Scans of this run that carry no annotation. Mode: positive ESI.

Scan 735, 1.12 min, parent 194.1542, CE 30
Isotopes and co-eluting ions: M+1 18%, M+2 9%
98.060 2 / 104.071 2 / 129.073 1 / 135.044 4 / 194.154 100

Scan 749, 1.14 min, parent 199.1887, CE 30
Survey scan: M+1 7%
74.096 2 / 199.189 100

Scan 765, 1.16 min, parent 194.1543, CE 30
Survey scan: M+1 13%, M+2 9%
98.060 1 / 104.071 2 / 135.044 5 / 194.154 100

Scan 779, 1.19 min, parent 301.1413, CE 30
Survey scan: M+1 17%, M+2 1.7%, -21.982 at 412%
245.079 1 / 301.142 100

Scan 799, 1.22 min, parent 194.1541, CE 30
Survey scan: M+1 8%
98.060 1 / 104.071 2 / 135.044 4 / 194.154 100

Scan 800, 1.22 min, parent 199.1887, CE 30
74.096 2 / 100.076 1 / 199.189 100

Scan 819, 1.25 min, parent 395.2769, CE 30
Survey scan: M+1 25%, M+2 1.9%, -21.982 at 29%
213.116 1 / 395.277 100

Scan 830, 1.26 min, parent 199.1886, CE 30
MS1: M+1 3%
74.096 1 / 199.189 100

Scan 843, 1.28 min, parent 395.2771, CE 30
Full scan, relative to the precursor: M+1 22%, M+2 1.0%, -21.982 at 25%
395.155 1 / 395.277 100

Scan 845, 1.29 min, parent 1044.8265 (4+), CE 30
70.065 91 / 72.081 68 / 86.097 85 / 120.081 100 / 169.097 34 / 183.149 75 / 185.092 23 / 211.144 87 / 270.182 41 / 280.166 25 / 298.178 20 / 310.213 39 / 342.112 30 / 360.123 65 / 367.234 36 / 378.133 24 / 480.319 24 / 507.190 29 / 544.312 20 / 753.287 25 / 866.372 98 / 867.374 39 / 923.216 29 / 923.545 57 / 923.875 43 / 924.202 25 / 1095.124 29 / 1095.622 36 / 1096.118 21 / 1145.155 34 / 1229.711 35 / 1230.206 57 / 1230.707 41 / 1384.324 22 / 1384.794 45 / 1385.293 38

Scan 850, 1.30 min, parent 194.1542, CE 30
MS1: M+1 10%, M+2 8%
98.060 1 / 104.071 2 / 135.044 5 / 194.154 100

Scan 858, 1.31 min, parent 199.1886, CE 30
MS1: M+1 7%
74.097 2 / 100.075 1 / 199.189 100

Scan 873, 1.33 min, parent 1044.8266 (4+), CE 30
70.065 68 / 72.081 53 / 86.097 61 / 120.081 76 / 169.097 24 / 183.149 51 / 211.144 63 / 270.181 29 / 310.212 31 / 342.112 24 / 360.122 51 / 367.234 32 / 378.133 20 / 480.318 24 / 507.191 24 / 544.313 20 / 753.288 20 / 866.372 100 / 867.374 42 / 923.215 38 / 923.544 69 / 923.875 52 / 924.204 23 / 1021.583 19 / 1022.087 23 / 1095.124 29 / 1095.621 35 / 1096.119 23 / 1144.663 23 / 1145.154 35 / 1229.692 40 / 1230.194 55 / 1230.697 40 / 1384.296 27 / 1384.793 55 / 1385.295 43

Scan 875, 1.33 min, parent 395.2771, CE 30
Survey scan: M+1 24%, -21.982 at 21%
219.152 1 / 395.277 100

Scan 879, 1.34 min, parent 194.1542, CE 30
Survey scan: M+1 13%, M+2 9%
98.060 1 / 104.071 2 / 129.073 1 / 135.044 4 / 194.154 100

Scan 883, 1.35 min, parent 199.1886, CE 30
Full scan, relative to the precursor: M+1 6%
74.097 1 / 199.189 100

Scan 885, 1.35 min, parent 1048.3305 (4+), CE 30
70.065 94 / 72.081 63 / 86.097 91 / 98.060 30 / 120.081 96 / 169.097 36 / 183.150 70 / 185.092 27 / 190.053 93 / 211.144 80 / 270.182 40 / 280.166 24 / 298.177 22 / 310.213 37 / 367.235 34 / 374.138 41 / 452.325 22 / 480.319 25 / 862.373 23 / 880.387 100 / 881.384 33 / 923.211 51 / 923.545 76 / 923.872 51 / 1022.088 24 / 1095.126 24 / 1095.626 36 / 1104.642 27 / 1144.659 34 / 1145.156 32 / 1229.714 52 / 1230.209 65 / 1230.710 49 / 1384.303 34 / 1384.816 59 / 1385.298 43

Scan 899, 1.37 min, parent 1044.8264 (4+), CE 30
70.065 46 / 72.081 38 / 86.097 41 / 120.081 49 / 169.097 18 / 183.149 43 / 211.144 45 / 270.182 25 / 310.213 22 / 342.112 17 / 360.122 43 / 367.233 24 / 480.317 22 / 507.190 19 / 544.316 16 / 753.288 20 / 848.360 15 / 866.371 100 / 867.373 27 / 923.217 40 / 923.543 67 / 923.869 38 / 1021.579 22 / 1095.123 34 / 1095.618 34 / 1104.642 18 / 1104.971 16 / 1144.661 28 / 1145.150 35 / 1201.700 19 / 1229.714 52 / 1230.208 56 / 1230.708 30 / 1384.298 34 / 1384.797 57 / 1385.295 34

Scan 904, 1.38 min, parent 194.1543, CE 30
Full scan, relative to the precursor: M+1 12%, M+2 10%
98.060 1 / 104.071 2 / 129.073 1 / 135.044 4 / 194.154 100

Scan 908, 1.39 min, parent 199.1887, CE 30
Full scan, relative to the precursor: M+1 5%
74.097 2 / 84.960 1 / 100.075 1 / 199.189 100

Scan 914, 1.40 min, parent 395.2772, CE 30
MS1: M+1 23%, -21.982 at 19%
216.769 1 / 395.277 100

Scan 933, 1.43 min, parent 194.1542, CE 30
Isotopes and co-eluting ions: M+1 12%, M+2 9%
98.060 2 / 104.071 2 / 129.073 1 / 135.044 3 / 194.154 100

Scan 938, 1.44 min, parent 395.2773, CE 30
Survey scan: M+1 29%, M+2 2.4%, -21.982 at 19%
215.239 1 / 395.277 100

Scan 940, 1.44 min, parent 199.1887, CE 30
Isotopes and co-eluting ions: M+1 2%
74.097 2 / 199.189 100

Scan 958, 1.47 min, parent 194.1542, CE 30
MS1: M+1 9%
98.060 1 / 104.071 2 / 129.073 1 / 135.044 4 / 194.154 100

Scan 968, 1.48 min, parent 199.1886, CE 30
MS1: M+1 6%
74.096 2 / 100.076 1 / 199.189 100

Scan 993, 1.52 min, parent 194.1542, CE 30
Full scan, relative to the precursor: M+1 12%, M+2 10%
98.060 1 / 104.071 2 / 129.073 1 / 135.044 4 / 194.154 100

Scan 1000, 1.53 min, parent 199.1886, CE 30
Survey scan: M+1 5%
74.096 2 / 199.189 100

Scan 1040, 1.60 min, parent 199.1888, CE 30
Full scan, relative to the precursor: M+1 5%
74.097 1 / 111.117 2 / 199.189 100

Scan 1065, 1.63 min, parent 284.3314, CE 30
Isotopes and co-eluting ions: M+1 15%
71.079 1 / 71.084 1 / 284.331 100

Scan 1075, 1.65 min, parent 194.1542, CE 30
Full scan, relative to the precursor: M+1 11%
98.060 1 / 104.071 2 / 129.073 1 / 135.044 4 / 194.154 100

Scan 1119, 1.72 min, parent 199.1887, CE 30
74.097 2 / 199.189 100

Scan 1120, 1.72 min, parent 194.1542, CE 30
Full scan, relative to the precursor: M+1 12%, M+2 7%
98.060 1 / 104.071 2 / 129.073 1 / 135.044 4 / 194.154 100

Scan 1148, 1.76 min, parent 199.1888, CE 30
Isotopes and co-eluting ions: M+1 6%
74.097 2 / 100.076 1 / 199.189 100

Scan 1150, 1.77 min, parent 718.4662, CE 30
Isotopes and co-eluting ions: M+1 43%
86.097 7 / 184.074 100 / 718.468 7

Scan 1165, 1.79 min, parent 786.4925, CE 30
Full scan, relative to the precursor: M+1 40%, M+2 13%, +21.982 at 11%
86.096 7 / 125.000 4 / 184.073 100 / 786.491 17

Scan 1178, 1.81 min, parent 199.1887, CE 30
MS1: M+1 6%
74.097 1 / 100.076 1 / 199.189 100

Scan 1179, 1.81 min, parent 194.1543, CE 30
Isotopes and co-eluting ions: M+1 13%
98.060 1 / 104.071 2 / 129.073 1 / 135.044 4 / 194.154 100

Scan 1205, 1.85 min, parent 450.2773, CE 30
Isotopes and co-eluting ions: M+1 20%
88.112 100

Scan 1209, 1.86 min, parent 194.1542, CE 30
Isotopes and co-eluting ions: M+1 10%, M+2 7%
98.060 1 / 104.071 2 / 135.044 4 / 194.154 100

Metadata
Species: Arabidopsis thaliana
Instrument: Thermo Q Exactive HF hybrid Orbitrap
Method: lipidomics, CSH C18, positive mode
Material: plant tissue
Data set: Arabidopsis Nit1 knockout metabolomics
